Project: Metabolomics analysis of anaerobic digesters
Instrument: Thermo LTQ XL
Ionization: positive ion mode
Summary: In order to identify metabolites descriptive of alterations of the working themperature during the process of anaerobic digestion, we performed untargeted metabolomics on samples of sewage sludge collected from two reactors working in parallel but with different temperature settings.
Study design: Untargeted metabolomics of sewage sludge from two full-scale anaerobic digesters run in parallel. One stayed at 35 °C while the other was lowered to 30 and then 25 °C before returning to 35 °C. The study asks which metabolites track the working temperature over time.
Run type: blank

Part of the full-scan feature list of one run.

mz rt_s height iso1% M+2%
262.201 1437 6.2e3 - -
114.892 1438 1.1e4 - -
288.117 1439 1.1e4 - -
289.113 1439 5.0e3 - -
114.091 1440 1.2e4 - -
150.094 1440 7.9e3 - -
124.087 1440 7.2e3 - -
496.420 1440 5.5e3 - -
325.073 1441 1.5e4 - -
119.089 1441 5.4e3 - -
424.363 1441 5.0e3 - -
435.251 1442 1.1e4 - -
326.065 1442 1.1e4 - -
207.159 1442 7.1e3 - -
452.395 1442 5.3e3 - -
165.109 1442 1.5e5 - -
512.415 1443 6.4e3 - -
80.993 1443 5.9e3 - -
345.170 1445 5.1e3 - -
286.249 1446 5.8e3 - -
178.125 1447 1.3e4 - -
81.988 1448 1.9e4 - -
325.073 1449 1.1e4 - -
60.057 1449 7.6e3 - -
96.921 1449 6.4e3 - -
354.285 1449 6.1e3 - -
83.060 1450 1.2e4 - -
67.029 1450 7.5e3 - -
139.914 1450 5.9e3 - -
503.334 1450 5.2e3 - -
247.209 1450 5.0e3 - -
262.201 1452 6.6e3 - -
192.141 1453 2.1e4 - -
158.996 1453 5.9e3 - -
164.140 1453 1.1e4 - -
164.079 1453 1.0e4 - -
204.141 1453 6.9e3 - -
59.067 1453 5.5e3 - -
251.185 1453 5.3e3 - -
186.828 1454 7.9e3 - -
95.024 1455 7.9e3 - -
356.352 1456 7.0e3 - -
143.081 1456 5.6e3 - -
233.078 1456 5.1e3 - -
471.935 1456 5.0e3 - -
59.059 1457 3.4e4 - -
286.107 1457 1.3e4 - -
286.120 1457 1.2e4 - -
212.086 1457 6.6e3 - -
207.159 1457 5.9e3 - -
82.052 1458 8.6e3 - -
345.170 1459 8.1e3 - -
263.178 1460 8.0e3 - -
77.071 1460 5.1e3 - -
123.091 1462 1.8e5 - -
325.072 1462 1.3e4 - -
289.112 1462 5.1e3 - -
114.091 1463 1.5e4 - -
286.107 1463 1.0e4 - -
166.113 1463 6.9e3 - -
164.121 1464 6.2e3 - -
354.285 1464 5.8e3 - -
123.091 1465 1.7e5 - -
81.044 1465 8.8e3 - -
345.169 1465 6.1e3 - -
397.294 1465 5.8e3 - -
104.992 1466 7.5e3 - -
60.044 1467 3.7e5 - -
114.892 1467 9.5e3 - -
95.060 1467 5.9e3 - -
146.094 1468 1.8e4 - -
119.089 1468 5.0e3 - -
164.113 1469 4.0e4 - -
123.091 1470 1.8e5 - -
79.029 1471 7.2e3 - -
286.109 1472 1.0e4 - -
164.103 1473 9.5e3 - -
193.143 1473 5.6e3 - -
419.277 1473 5.1e3 - -
611.354 1474 8.1e3 - -
199.188 1474 7.3e3 - -
345.170 1474 7.0e3 - -
82.052 1475 7.6e3 - -
186.828 1475 6.3e3 - -
81.988 1475 1.8e4 - -
96.921 1477 6.5e3 - -
300.201 1477 6.4e3 - -
207.159 1478 5.4e3 - -
424.362 1479 6.7e3 - -
164.107 1480 2.8e4 - -
286.108 1480 9.0e3 - -
286.122 1480 8.2e3 - -
164.119 1483 6.4e3 - -
81.988 1484 1.7e4 - -
143.081 1484 6.1e3 - -
286.122 1487 6.4e3 - -
56.049 1487 7.1e3 - -
354.285 1487 6.7e3 - -
81.044 1489 1.2e4 - -
143.081 1492 7.7e3 - -
163.132 1492 5.2e3 - -
399.998 1497 1.2e4 - -
